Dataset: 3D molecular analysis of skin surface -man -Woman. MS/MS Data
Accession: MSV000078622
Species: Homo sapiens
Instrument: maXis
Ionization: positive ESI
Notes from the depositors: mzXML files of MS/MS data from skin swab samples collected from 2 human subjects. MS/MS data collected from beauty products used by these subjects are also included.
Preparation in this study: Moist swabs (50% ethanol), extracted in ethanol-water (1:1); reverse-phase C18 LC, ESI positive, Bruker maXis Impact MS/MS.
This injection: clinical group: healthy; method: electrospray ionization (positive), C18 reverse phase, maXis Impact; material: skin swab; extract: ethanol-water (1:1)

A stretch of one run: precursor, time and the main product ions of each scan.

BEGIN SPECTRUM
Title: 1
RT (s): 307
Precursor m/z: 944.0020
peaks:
149.0652 / 0.315
323.1284 / 0.261
337.1117 / 0.315
354.2286 / 0.297
449.4226 / 0.279
454.2244 / 0.297
468.1711 / 0.360
477.2888 / 0.243
505.2770 / 0.198
515.9720 / 0.351
529.3585 / 0.432
534.2927 / 0.297
559.1610 / 0.243
563.3528 / 0.279
577.3271 / 0.342
600.2858 / 0.288
603.2739 / 0.171
605.1574 / 0.270
623.3243 / 0.406
684.3799 / 0.351
741.2102 / 0.216
754.6329 / 0.288
790.3776 / 0.225
801.4673 / 0.270
832.3267 / 0.189
835.8387 / 0.234
839.7620 / 0.360
865.3021 / 0.198
876.0141 / 0.216
886.6675 / 0.243
927.3473 / 0.261
940.3082 / 0.270
940.4059 / 0.324
940.8148 / 0.333
942.4883 / 0.261
943.9941 / 1.000
END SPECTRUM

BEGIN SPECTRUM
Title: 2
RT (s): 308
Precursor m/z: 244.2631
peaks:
107.9621 / 0.521
130.0637 / 0.630
135.0519 / 1.000
170.0725 / 0.548
173.1334 / 0.699
173.8701 / 0.068
178.1264 / 0.616
205.1298 / 0.110
205.9802 / 0.589
209.1084 / 0.288
225.9551 / 0.452
238.1361 / 0.575
END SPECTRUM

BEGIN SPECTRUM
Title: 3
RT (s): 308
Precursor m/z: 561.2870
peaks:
133.1001 / 0.573
191.1382 / 0.500
197.0916 / 0.677
217.1157 / 0.485
217.1480 / 0.515
239.0676 / 0.779
259.1429 / 0.544
267.1563 / 0.750
281.3013 / 0.706
307.1527 / 0.735
345.1515 / 0.573
361.1929 / 0.500
371.1347 / 0.471
373.1987 / 0.515
374.1953 / 0.617
383.1964 / 0.544
387.1984 / 0.500
393.2274 / 0.735
402.2154 / 0.632
403.2403 / 0.603
415.2299 / 0.544
420.3155 / 0.500
425.2468 / 0.661
456.1060 / 0.677
499.2514 / 0.647
505.3089 / 0.544
507.3498 / 0.794
527.3507 / 0.500
530.5917 / 0.647
541.2905 / 0.544
542.2681 / 0.588
543.2835 / 0.632
558.2537 / 0.485
558.2982 / 0.661
559.2228 / 0.544
559.3082 / 1.000
END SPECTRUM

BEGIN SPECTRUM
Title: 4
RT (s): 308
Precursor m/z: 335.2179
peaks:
91.0708 / 0.151
97.0619 / 0.094
102.8499 / 0.076
123.0428 / 0.118
195.1044 / 0.112
201.1415 / 0.142
225.1451 / 0.088
227.1234 / 0.042
237.1083 / 0.124
245.1062 / 0.112
260.1115 / 0.091
261.1686 / 0.106
275.1628 / 0.048
277.8734 / 0.115
278.1489 / 0.118
279.2387 / 0.115
281.8924 / 0.130
282.8356 / 0.094
301.2030 / 0.133
304.0769 / 0.076
317.2312 / 0.127
324.6619 / 0.121
328.6909 / 0.136
329.7490 / 0.033
331.0804 / 0.091
333.1610 / 0.227
333.2061 / 0.245
335.2186 / 1.000
END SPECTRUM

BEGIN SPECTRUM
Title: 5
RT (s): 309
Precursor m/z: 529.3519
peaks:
137.0977 / 0.729
207.1302 / 0.644
223.1844 / 0.763
278.1491 / 0.678
284.1662 / 0.678
299.2478 / 0.848
301.1065 / 0.560
305.1296 / 0.712
307.1459 / 0.594
308.1932 / 0.509
325.6634 / 0.729
334.1769 / 0.560
335.2162 / 0.695
342.2036 / 0.695
346.2581 / 0.780
355.2338 / 0.678
368.2134 / 0.627
374.2417 / 0.611
398.6534 / 0.882
404.6886 / 0.932
429.2500 / 0.543
454.3439 / 0.577
469.2146 / 0.763
471.2344 / 0.780
473.2096 / 0.729
484.1670 / 0.831
487.2199 / 0.577
489.2825 / 1.000
494.2391 / 0.661
511.3402 / 0.560
511.3717 / 0.526
513.2999 / 0.594
519.0200 / 0.763
526.2958 / 0.848
527.2231 / 0.780
527.2980 / 0.882
END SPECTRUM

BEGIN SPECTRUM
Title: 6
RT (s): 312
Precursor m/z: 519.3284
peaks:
119.0856 / 0.318
125.1557 / 0.273
149.1285 / 0.279
153.9748 / 0.279
171.1721 / 0.279
172.0717 / 0.266
208.1341 / 0.279
209.1054 / 0.325
235.1019 / 0.266
235.1263 / 0.253
237.0101 / 0.344
253.1479 / 0.273
261.1138 / 0.305
315.1676 / 0.318
319.1481 / 0.318
349.1488 / 0.305
353.2368 / 0.292
356.1380 / 0.273
377.1925 / 0.286
379.2169 / 0.279
400.7858 / 0.396
424.1309 / 0.260
434.2576 / 0.286
447.4587 / 0.286
462.0417 / 0.312
462.2600 / 0.286
474.1938 / 0.292
487.2852 / 0.312
498.9843 / 0.305
501.0271 / 0.364
501.2454 / 0.299
511.0021 / 0.260
515.9494 / 0.273
517.1846 / 0.266
517.2774 / 0.422
519.3272 / 1.000
END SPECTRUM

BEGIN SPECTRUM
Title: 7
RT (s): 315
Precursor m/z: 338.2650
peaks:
97.0619 / 0.645
149.0897 / 0.452
169.1187 / 0.323
207.1817 / 0.564
221.0663 / 0.790
235.0868 / 0.581
245.0906 / 0.549
275.0935 / 0.694
281.2178 / 0.936
284.1257 / 0.855
293.1470 / 0.484
294.9286 / 0.742
297.0893 / 0.371
308.2105 / 0.855
317.0894 / 0.484
318.1216 / 0.242
319.1590 / 0.710
319.2265 / 0.645
321.2103 / 1.000
322.2671 / 0.564
323.9485 / 0.290
335.2108 / 0.161
336.2720 / 0.645
END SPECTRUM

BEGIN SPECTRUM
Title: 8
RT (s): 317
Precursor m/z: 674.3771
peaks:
133.0863 / 0.279
171.1357 / 0.295
177.0601 / 0.279
189.1237 / 0.318
191.1023 / 0.279
269.1344 / 0.271
287.1699 / 0.333
321.1281 / 0.302
347.2250 / 0.287
353.1620 / 0.326
385.1623 / 0.341
394.2659 / 0.349
405.2289 / 0.349
411.1883 / 0.264
418.2205 / 0.287
421.2011 / 0.310
429.2247 / 0.302
432.6706 / 0.543
435.2287 / 0.264
462.2429 / 0.264
467.2544 / 0.364
489.2071 / 0.341
513.7774 / 0.372
529.5878 / 0.271
583.1957 / 0.318
608.2119 / 0.302
640.3745 / 0.287
643.1829 / 0.302
657.3430 / 0.333
661.3702 / 0.357
671.3116 / 0.411
671.3627 / 0.279
671.3970 / 0.333
671.8945 / 0.705
672.3949 / 0.419
674.3752 / 1.000
END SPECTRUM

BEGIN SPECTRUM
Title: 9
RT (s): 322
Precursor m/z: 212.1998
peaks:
105.0290 / 1.000
107.9102 / 0.691
112.1123 / 0.655
113.0626 / 0.836
119.0573 / 0.982
149.1259 / 0.746
151.1549 / 0.782
168.1415 / 0.527
170.1372 / 0.709
170.1553 / 0.836
195.1375 / 0.782
END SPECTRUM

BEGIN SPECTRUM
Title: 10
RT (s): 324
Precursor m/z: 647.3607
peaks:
125.0578 / 0.434
132.9578 / 0.424
147.1108 / 0.364
217.1099 / 0.444
224.1130 / 0.293
239.7390 / 0.364
247.1296 / 0.344
256.1623 / 0.323
289.1838 / 0.354
291.1570 / 0.364
335.2130 / 0.404
337.0975 / 0.374
341.2284 / 0.404
345.2403 / 0.515
388.0938 / 0.444
429.0766 / 0.354
443.2714 / 0.434
456.2591 / 0.303
486.2844 / 0.354
507.2571 / 0.323
509.2808 / 0.444
515.1773 / 0.465
539.2597 / 0.434
557.8541 / 0.485
578.3373 / 0.545
587.2358 / 0.455
593.3577 / 0.545
606.3583 / 0.374
609.3074 / 0.424
613.3378 / 0.374
624.7222 / 0.444
629.4721 / 0.404
631.3261 / 0.404
645.3362 / 0.434
645.3687 / 0.565
647.3529 / 1.000
END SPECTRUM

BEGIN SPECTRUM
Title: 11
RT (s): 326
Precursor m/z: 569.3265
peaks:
109.0962 / 0.157
125.0577 / 0.220
135.1168 / 0.148
195.1126 / 0.153
199.2039 / 0.169
211.0989 / 0.153
217.1446 / 0.174
227.1263 / 0.148
280.2672 / 0.178
301.1924 / 0.148
347.8706 / 0.178
382.2304 / 0.165
397.2354 / 0.165
398.8079 / 0.144
404.7481 / 0.203
406.2190 / 0.237
409.2153 / 0.441
410.2041 / 0.144
415.2625 / 0.191
431.1002 / 0.225
467.2630 / 0.216
473.1541 / 0.169
508.3106 / 0.178
513.2271 / 0.233
522.2892 / 0.144
528.5394 / 0.182
545.2751 / 0.195
549.2863 / 0.165
551.4506 / 0.191
553.2890 / 0.153
553.3311 / 0.165
555.3121 / 0.169
566.3474 / 0.174
567.2870 / 0.208
567.3533 / 0.369
569.3239 / 1.000
END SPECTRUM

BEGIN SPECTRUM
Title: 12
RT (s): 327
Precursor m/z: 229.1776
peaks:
99.0425 / 0.759
99.8702 / 0.535
103.8716 / 0.689
118.9792 / 0.724
145.9518 / 0.586
150.1388 / 0.638
160.1984 / 0.914
188.0713 / 0.724
197.0244 / 1.000
211.1683 / 0.431
224.0472 / 0.259
END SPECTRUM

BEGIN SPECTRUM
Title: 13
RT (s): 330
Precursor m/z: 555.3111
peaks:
110.1110 / 0.843
116.0622 / 0.786
145.1019 / 0.557
149.0095 / 0.543
159.1221 / 0.628
183.0611 / 0.628
183.0988 / 0.485
213.0961 / 0.671
221.1610 / 0.600
229.1194 / 0.500
261.1750 / 0.657
266.1357 / 0.828
269.1639 / 0.514
277.1837 / 0.600
345.1773 / 0.671
361.2269 / 0.485
375.8911 / 0.828
382.9470 / 0.529
387.1963 / 0.514
392.1822 / 0.500
393.1761 / 0.485
455.2731 / 0.557
471.3032 / 0.814
493.1773 / 0.557
536.5084 / 0.543
537.2462 / 0.586
537.2924 / 1.000
537.3431 / 0.928
541.2997 / 0.514
544.8526 / 0.828
545.5172 / 0.657
547.9324 / 0.557
552.3721 / 0.728
552.8165 / 0.514
553.2744 / 0.657
553.2869 / 0.514
END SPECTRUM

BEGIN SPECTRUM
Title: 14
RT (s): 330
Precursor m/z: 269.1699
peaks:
127.1116 / 0.437
131.9705 / 0.395
135.0753 / 0.277
135.1192 / 0.386
168.2166 / 0.042
185.0024 / 0.294
211.9413 / 0.252
253.1861 / 0.294
255.0993 / 0.277
267.1583 / 0.681
267.2115 / 0.286
269.1724 / 1.000
END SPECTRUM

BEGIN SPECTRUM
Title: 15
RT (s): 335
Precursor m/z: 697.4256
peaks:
121.0597 / 0.452
121.0967 / 0.505
173.0941 / 0.441
195.1238 / 0.538
209.1487 / 0.419
243.1780 / 0.419
266.1227 / 0.462
285.1498 / 0.344
291.2554 / 0.398
351.0110 / 0.419
357.2095 / 0.323
362.2111 / 0.323
362.7302 / 0.344
382.1412 / 0.387
385.1703 / 0.323
393.2906 / 0.817
399.1977 / 0.409
431.2106 / 0.441
441.3249 / 0.495
447.2316 / 0.495
467.1299 / 0.376
478.2942 / 0.419
495.3145 / 0.387
496.3250 / 0.365
510.3354 / 0.355
511.0744 / 0.484
542.2958 / 0.323
551.7501 / 0.419
554.2307 / 0.344
577.3516 / 0.409
584.8024 / 0.333
638.1454 / 0.441
647.4100 / 0.323
652.2452 / 0.473
682.3774 / 0.376
697.4288 / 1.000
END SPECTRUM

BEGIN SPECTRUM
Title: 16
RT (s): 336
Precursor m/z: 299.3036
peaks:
135.0752 / 0.319
171.0993 / 0.234
182.1090 / 0.319
183.1607 / 0.277
189.0799 / 0.376
209.0767 / 0.184
209.1832 / 0.270
217.7643 / 0.106
222.2367 / 0.192
239.2338 / 0.248
247.1201 / 0.354
253.2620 / 0.284
257.2458 / 0.596
258.2547 / 0.241
263.2376 / 0.142
264.2687 / 0.305
268.2560 / 0.340
269.2619 / 0.319
279.2267 / 0.220
280.2506 / 0.255
281.2140 / 0.298
283.2507 / 0.305
285.0960 / 0.262
297.1124 / 0.397
297.1407 / 0.270
297.2193 / 0.284
297.2291 / 0.255
299.3080 / 1.000
END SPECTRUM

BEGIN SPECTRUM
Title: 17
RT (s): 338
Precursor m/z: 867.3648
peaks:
109.1025 / 0.062
124.9889 / 0.075
132.1032 / 0.091
134.8834 / 0.072
147.9013 / 0.068
155.0834 / 0.057
165.0974 / 0.063
199.1255 / 0.059
199.2238 / 0.059
209.0567 / 0.054
277.1308 / 0.072
278.1888 / 0.065
286.1148 / 0.062
304.2953 / 0.075
317.1000 / 0.059
324.2675 / 0.085
389.1649 / 0.052
393.3143 / 0.065
421.9984 / 0.062
437.1917 / 0.073
439.2535 / 0.073
451.2266 / 0.070
451.2900 / 0.127
453.0973 / 0.065
453.1693 / 1.000
453.3164 / 0.057
454.1731 / 0.127
455.1668 / 0.089
455.2759 / 0.052
456.1698 / 0.068
457.2119 / 0.068
457.2970 / 0.068
523.7325 / 0.088
566.2808 / 0.055
652.2758 / 0.072
673.3041 / 0.055
END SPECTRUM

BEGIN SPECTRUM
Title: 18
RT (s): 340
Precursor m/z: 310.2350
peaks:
99.8822 / 0.081
101.0212 / 0.758
123.0781 / 0.613
123.1134 / 0.516
147.1252 / 1.000
163.1162 / 0.613
183.1176 / 1.000
230.8913 / 0.758
231.8722 / 0.516
249.1800 / 0.564
249.2365 / 0.758
261.0142 / 0.500
268.2634 / 0.516
273.1525 / 0.645
273.1821 / 0.436
277.2132 / 0.613
291.1942 / 0.580
298.8535 / 0.081
305.1223 / 0.807
END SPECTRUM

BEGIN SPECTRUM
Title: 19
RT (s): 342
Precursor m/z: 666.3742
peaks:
113.8387 / 0.406
134.0986 / 0.273
163.1061 / 0.322
201.1528 / 0.301
205.1185 / 0.308
229.1617 / 0.294
236.1255 / 0.308
250.1802 / 0.266
252.1295 / 0.294
293.2153 / 0.378
311.2053 / 0.301
321.1931 / 0.259
335.2109 / 0.266
337.2437 / 0.315
338.2459 / 0.259
381.1187 / 0.301
419.0760 / 0.273
481.2851 / 0.301
491.6670 / 0.434
497.5985 / 0.273
505.5865 / 0.343
519.0742 / 0.259
553.3129 / 0.392
566.8168 / 0.294
600.3402 / 0.259
602.3413 / 0.329
618.0344 / 0.490
622.3516 / 0.259
634.9720 / 0.259
639.3177 / 0.287
662.0414 / 0.301
663.3643 / 0.266
663.4178 / 0.455
664.3275 / 0.280
664.3998 / 0.294
666.3826 / 1.000
END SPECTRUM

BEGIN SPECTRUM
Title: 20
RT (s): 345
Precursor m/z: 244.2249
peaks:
136.0577 / 0.205
173.1385 / 0.260
227.2007 / 1.000
227.2252 / 0.281
236.1589 / 0.041
242.1732 / 0.288
END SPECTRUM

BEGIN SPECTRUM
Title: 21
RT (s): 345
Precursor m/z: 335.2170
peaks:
200.9296 / 0.225
205.0983 / 0.212
211.0652 / 0.271
218.0050 / 0.219
224.8791 / 0.344
225.1239 / 0.331
245.0685 / 0.351
263.0340 / 0.073
266.2101 / 0.225
269.1539 / 0.205
269.9839 / 0.040
272.7380 / 0.225
283.2069 / 0.271
303.1575 / 0.351
306.3018 / 0.093
319.2511 / 0.285
320.2334 / 0.252
328.0016 / 0.066
333.1610 / 0.271
333.2029 / 0.298
335.2209 / 1.000
END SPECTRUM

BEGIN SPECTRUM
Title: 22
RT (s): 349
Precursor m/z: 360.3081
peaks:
95.9161 / 0.129
105.0330 / 0.150
132.1053 / 0.111
168.8804 / 0.091
197.1165 / 0.076
231.1027 / 0.106
247.1698 / 0.097
251.8415 / 0.109
253.2744 / 0.120
255.2285 / 0.276
255.8561 / 0.088
262.0213 / 0.129
288.3546 / 0.114
289.8233 / 0.088
291.1938 / 0.150
303.1989 / 0.094
318.2383 / 0.135
325.2462 / 0.035
326.2017 / 0.132
336.1584 / 0.150
341.1837 / 0.038
342.6927 / 0.041
343.2611 / 0.144
345.8983 / 0.018
348.0820 / 0.067
357.3256 / 0.076
357.8224 / 0.085
360.3078 / 1.000
END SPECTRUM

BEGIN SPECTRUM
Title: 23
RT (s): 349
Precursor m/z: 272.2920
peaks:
121.0637 / 0.088
159.9238 / 0.059
161.0155 / 0.083
168.0279 / 0.152
191.0237 / 0.012
217.1946 / 0.105
230.9515 / 0.130
248.3039 / 0.132
257.2493 / 0.066
265.2076 / 0.071
270.1604 / 0.064
270.3109 / 0.054
272.2926 / 1.000
END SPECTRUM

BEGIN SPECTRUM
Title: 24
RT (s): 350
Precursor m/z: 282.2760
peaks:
98.9830 / 0.050
109.0610 / 0.311
117.0892 / 0.336
123.1177 / 0.445
137.1090 / 0.445
160.9827 / 0.277
167.1056 / 0.328
181.0039 / 0.244
195.9446 / 0.269
219.1348 / 0.177
220.9831 / 0.235
225.2253 / 0.471
234.1246 / 0.042
243.1001 / 0.227
243.2242 / 0.328
249.0477 / 0.428
252.2586 / 0.344
253.2681 / 0.185
264.2619 / 0.210
265.0099 / 0.294
265.2497 / 0.370
265.2756 / 0.319
266.2165 / 0.260
267.0550 / 0.302
282.2778 / 1.000
END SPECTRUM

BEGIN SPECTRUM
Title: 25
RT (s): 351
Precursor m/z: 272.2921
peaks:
140.8797 / 0.261
158.1894 / 0.217
179.0891 / 0.172
186.0486 / 0.306
225.2343 / 0.050
234.2266 / 0.200
245.1525 / 0.217
251.0872 / 0.289
270.3168 / 1.000
272.2903 / 0.583
END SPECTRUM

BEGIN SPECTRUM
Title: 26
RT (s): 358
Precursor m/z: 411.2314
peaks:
88.0310 / 0.020
132.1192 / 0.199
135.0499 / 0.137
150.0658 / 0.195
155.8502 / 0.199
196.1205 / 0.148
205.9031 / 0.020
209.1142 / 0.133
212.1530 / 0.117
227.1354 / 0.141
235.9084 / 0.094
253.7819 / 0.066
262.1474 / 0.020
263.0827 / 0.152
271.0809 / 0.105
284.9920 / 0.055
301.1766 / 0.160
302.1890 / 0.367
324.2245 / 0.148
337.1084 / 0.109
340.9270 / 0.145
343.1290 / 0.270
347.1252 / 0.129
353.1587 / 0.133
357.2735 / 0.160
377.2469 / 0.180
384.7681 / 0.020
390.1196 / 0.074
396.1535 / 0.148
408.2115 / 0.160
409.2013 / 0.164
409.2536 / 0.137
409.3141 / 0.273
411.2354 / 1.000
END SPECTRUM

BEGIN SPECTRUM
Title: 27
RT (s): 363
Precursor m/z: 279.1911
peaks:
161.0561 / 0.404
182.9345 / 0.377
208.1137 / 0.526
231.0758 / 0.219
243.2059 / 0.324
277.1798 / 0.211
279.1916 / 1.000
END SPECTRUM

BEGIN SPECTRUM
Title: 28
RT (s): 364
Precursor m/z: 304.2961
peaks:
172.1055 / 0.117
181.1004 / 0.122
210.9658 / 0.062
211.7818 / 0.034
212.2310 / 0.115
212.2716 / 0.029
213.2441 / 0.034
213.9859 / 0.036
221.1163 / 0.117
229.2276 / 0.096
231.2057 / 0.099
261.9633 / 0.109
265.1719 / 0.117
277.7271 / 0.023
278.7729 / 0.047
280.3303 / 0.104
285.2739 / 0.049
295.2188 / 0.089
301.3195 / 0.065
304.2994 / 1.000
END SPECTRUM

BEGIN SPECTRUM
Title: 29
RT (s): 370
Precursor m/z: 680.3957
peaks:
177.1104 / 0.057
183.1741 / 0.058
227.2002 / 0.105
234.7724 / 0.061
243.1220 / 0.065
243.1500 / 0.060
289.1700 / 0.069
315.1782 / 0.056
351.1133 / 0.121
365.1376 / 0.060
373.2331 / 0.061
388.1445 / 0.066
427.3423 / 0.057
467.3162 / 0.065
483.3391 / 0.064
488.1379 / 0.066
493.2920 / 0.056
515.3259 / 0.082
518.2534 / 0.069
528.3198 / 0.056
563.3578 / 0.058
578.9959 / 0.070
579.3232 / 0.082
614.3475 / 0.061
614.5998 / 0.081
621.6611 / 0.061
625.0203 / 0.064
627.8796 / 0.056
661.4009 / 0.072
669.4128 / 0.090
674.3989 / 0.079
677.3759 / 0.238
677.9092 / 0.103
678.3757 / 0.164
680.3986 / 1.000
END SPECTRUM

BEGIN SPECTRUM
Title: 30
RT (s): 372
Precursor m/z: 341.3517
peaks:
137.9635 / 0.151
147.1180 / 0.151
153.0551 / 0.362
163.0743 / 0.193
173.9567 / 0.138
187.1418 / 0.174
191.0968 / 0.128
197.1531 / 0.188
212.1703 / 0.202
229.0140 / 0.174
229.0652 / 0.165
234.1264 / 0.183
247.0387 / 0.248
262.1505 / 0.183
263.9582 / 0.138
265.2500 / 0.170
272.2914 / 0.156
279.1821 / 0.165
285.1397 / 0.138
285.2809 / 0.289
296.2931 / 0.211
297.9475 / 0.174
302.1398 / 0.261
303.1196 / 0.128
305.2406 / 0.147
307.2662 / 0.211
309.2316 / 0.174
335.2763 / 0.239
339.0955 / 0.183
339.2801 / 0.165
341.3476 / 1.000
END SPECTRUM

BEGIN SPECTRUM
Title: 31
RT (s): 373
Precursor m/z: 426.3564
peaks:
109.0611 / 0.261
122.1041 / 0.192
128.9606 / 0.192
151.1184 / 0.315
215.0443 / 0.246
215.1465 / 0.084
237.1756 / 0.256
251.1065 / 0.182
262.9987 / 0.064
283.1536 / 0.143
285.1263 / 0.138
307.2642 / 0.212
308.2628 / 0.182
345.1440 / 0.084
348.7809 / 0.148
351.7832 / 0.094
357.1568 / 0.158
367.2742 / 0.103
369.6505 / 0.148
371.1291 / 0.099
374.0411 / 0.103
392.1467 / 0.153
393.2510 / 0.099
401.1725 / 0.158
402.8845 / 0.266
405.2130 / 0.113
407.0901 / 0.286
410.2970 / 0.251
417.2484 / 0.251
426.3549 / 1.000
END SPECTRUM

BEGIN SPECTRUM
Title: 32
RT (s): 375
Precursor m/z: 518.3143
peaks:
136.1183 / 0.860
144.0921 / 0.807
152.0817 / 0.684
191.0420 / 0.579
193.1274 / 0.754
207.1102 / 0.877
209.1198 / 0.948
210.1114 / 0.965
211.0934 / 0.754
217.1599 / 0.737
222.9645 / 0.596
227.2136 / 0.842
255.1918 / 0.649
262.1669 / 0.702
265.1466 / 0.790
291.1844 / 0.702
308.2213 / 0.754
309.2144 / 0.561
311.2301 / 0.719
315.2140 / 0.719
317.1428 / 0.912
355.1814 / 0.667
371.2330 / 0.719
373.0683 / 0.596
395.3105 / 0.684
410.1664 / 0.631
433.4913 / 0.772
435.1754 / 0.596
451.1889 / 0.948
455.7748 / 0.614
460.2574 / 0.948
473.3237 / 1.000
481.3029 / 0.807
515.7922 / 0.825
516.2976 / 0.596
516.3339 / 0.754
END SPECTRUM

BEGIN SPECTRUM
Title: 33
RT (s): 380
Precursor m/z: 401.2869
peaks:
97.0310 / 0.492
123.1155 / 0.308
127.0473 / 0.454
135.0890 / 0.285
171.1408 / 0.423
183.1148 / 0.331
224.1484 / 0.323
239.2420 / 0.261
240.1148 / 0.261
240.2390 / 0.354
241.1831 / 0.285
262.1341 / 0.338
282.2732 / 0.261
283.0662 / 0.354
283.2617 / 0.731
284.2620 / 0.331
287.1292 / 0.300
293.2217 / 0.261
296.2868 / 0.277
297.2845 / 0.292
317.9260 / 0.331
318.1815 / 0.254
333.9835 / 0.285
339.1868 / 0.277
345.9724 / 0.362
351.0553 / 0.208
358.2744 / 0.238
364.1983 / 0.308
365.2702 / 0.308
380.7064 / 0.238
383.2775 / 1.000
385.1737 / 0.246
399.1137 / 0.308
399.2430 / 0.308
399.3758 / 0.223
401.2899 / 0.400
END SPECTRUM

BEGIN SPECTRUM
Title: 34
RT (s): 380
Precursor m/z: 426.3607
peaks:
95.0856 / 0.259
147.1179 / 0.217
155.1079 / 0.339
159.0818 / 0.243
176.9143 / 0.212
194.9763 / 0.116
201.1440 / 0.175
211.1624 / 0.190
232.0538 / 0.122
242.8458 / 0.228
249.7393 / 0.164
250.1232 / 0.190
269.0657 / 0.222
283.1559 / 0.222
288.9262 / 0.143
291.1905 / 0.190
294.2006 / 0.069
306.7513 / 0.169
308.2785 / 0.222
309.8441 / 0.085
319.0697 / 0.148
322.3103 / 0.444
323.3099 / 0.344
337.2139 / 0.175
351.1374 / 0.095
367.2051 / 0.180
369.2408 / 0.243
387.1136 / 0.159
389.1409 / 0.148
391.1970 / 0.122
396.9100 / 0.238
403.2078 / 0.132
414.8041 / 0.212
423.1270 / 0.090
424.2823 / 0.106
426.3609 / 1.000
END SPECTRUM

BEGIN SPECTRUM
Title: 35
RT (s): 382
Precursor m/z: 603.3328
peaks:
110.1360 / 0.197
161.9237 / 0.175
163.0744 / 0.188
198.9794 / 0.183
228.2135 / 0.253
241.0751 / 0.114
258.2753 / 0.131
261.1096 / 0.454
262.1178 / 0.170
263.1228 / 0.201
268.8799 / 0.162
289.1566 / 0.236
291.1059 / 0.205
333.2095 / 0.170
337.1083 / 0.192
349.1871 / 0.197
365.1327 / 0.515
366.1364 / 0.140
366.2564 / 0.148
397.2197 / 0.144
397.2594 / 0.122
416.2621 / 0.166
422.2762 / 0.223
423.2256 / 0.223
445.8898 / 0.175
493.1154 / 0.245
532.7071 / 0.245
543.3344 / 0.122
550.8714 / 0.140
565.3107 / 0.140
565.3912 / 0.179
572.4456 / 0.162
583.3689 / 0.140
594.3954 / 0.140
601.6036 / 0.236
603.3373 / 1.000
END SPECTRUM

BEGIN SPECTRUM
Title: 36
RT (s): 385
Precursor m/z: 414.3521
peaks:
121.0987 / 0.161
122.9102 / 0.064
143.0663 / 0.146
207.0668 / 0.121
236.1344 / 0.096
240.2412 / 0.121
281.2475 / 0.089
289.2510 / 0.136
295.2631 / 0.264
316.3239 / 0.021
318.3271 / 0.129
334.3837 / 0.111
350.1273 / 0.196
371.1402 / 0.114
371.1708 / 0.157
398.2672 / 0.104
399.2927 / 0.132
411.9794 / 0.121
412.2744 / 0.164
412.3229 / 0.146
414.3571 / 1.000
END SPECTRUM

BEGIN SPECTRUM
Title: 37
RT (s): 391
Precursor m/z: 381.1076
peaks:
163.0678 / 0.452
202.9661 / 0.052
213.8376 / 0.148
217.7583 / 0.278
271.1593 / 0.191
280.0473 / 0.130
295.2430 / 0.400
298.2395 / 0.322
320.9997 / 0.043
321.7311 / 0.348
323.0606 / 0.052
328.0631 / 0.261
349.6994 / 0.478
378.9417 / 0.304
379.1509 / 0.235
379.2750 / 0.287
381.1083 / 1.000
END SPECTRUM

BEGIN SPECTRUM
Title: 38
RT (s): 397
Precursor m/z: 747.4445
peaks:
105.0331 / 0.044
158.9513 / 0.048
172.1056 / 0.037
197.1333 / 0.057
245.1807 / 0.044
260.0117 / 0.051
271.2051 / 0.039
283.1701 / 0.039
329.1526 / 0.043
331.1887 / 0.038
363.8376 / 0.038
365.1486 / 0.046
366.1325 / 0.036
371.1656 / 0.043
403.2789 / 0.059
426.8732 / 0.036
432.1944 / 0.044
451.3065 / 0.040
472.1804 / 0.040
476.3457 / 0.037
481.3937 / 0.038
521.2570 / 0.041
538.6214 / 0.047
547.2734 / 0.066
553.8976 / 0.036
557.9803 / 0.049
583.4070 / 0.048
606.3723 / 0.038
671.1876 / 0.038
711.4449 / 0.037
716.3981 / 0.054
721.7939 / 0.037
725.3436 / 0.045
738.4548 / 0.053
744.4664 / 0.052
747.4483 / 1.000
END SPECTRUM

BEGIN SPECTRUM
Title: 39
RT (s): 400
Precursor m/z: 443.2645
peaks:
133.0829 / 0.069
139.0620 / 0.060
169.0927 / 0.049
171.1227 / 0.059
188.9977 / 0.062
191.1793 / 0.048
192.0030 / 0.049
192.9031 / 0.056
195.1238 / 0.151
196.1287 / 0.055
214.2103 / 0.053
233.0799 / 0.053
237.1541 / 0.066
243.1561 / 0.052
257.2431 / 0.049
263.1761 / 0.059
308.3151 / 0.060
314.3554 / 0.071
319.2903 / 0.049
320.2833 / 0.074
330.2079 / 0.060
348.2196 / 0.052
363.3110 / 1.000
363.3622 / 0.051
364.3111 / 0.214
364.4188 / 0.058
365.3160 / 0.063
373.1549 / 0.058
394.2065 / 0.055
399.1656 / 0.060
403.2439 / 0.056
418.2285 / 0.053
419.1326 / 0.052
435.7104 / 0.069
437.1408 / 0.049
443.2584 / 0.053
END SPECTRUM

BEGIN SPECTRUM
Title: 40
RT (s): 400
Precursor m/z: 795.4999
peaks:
147.1228 / 0.123
184.0776 / 0.115
217.1437 / 0.115
220.1172 / 0.134
227.1892 / 0.120
255.1786 / 0.097
264.7379 / 0.120
290.1422 / 0.120
314.2762 / 0.188
331.2467 / 0.123
331.2796 / 0.105
352.9375 / 0.102
365.1378 / 0.107
385.2247 / 0.110
455.2261 / 0.105
455.3578 / 0.102
456.3737 / 0.105
467.3103 / 0.102
473.3799 / 0.115
473.4139 / 0.105
487.2230 / 0.217
504.3158 / 0.191
512.3437 / 0.105
535.3193 / 0.107
551.3057 / 0.110
584.5037 / 0.107
617.4352 / 0.107
705.7195 / 0.139
760.4680 / 0.120
760.9451 / 0.110
768.7391 / 0.128
792.4797 / 0.183
792.7577 / 0.144
793.4023 / 0.144
793.4512 / 0.107
795.5075 / 1.000
END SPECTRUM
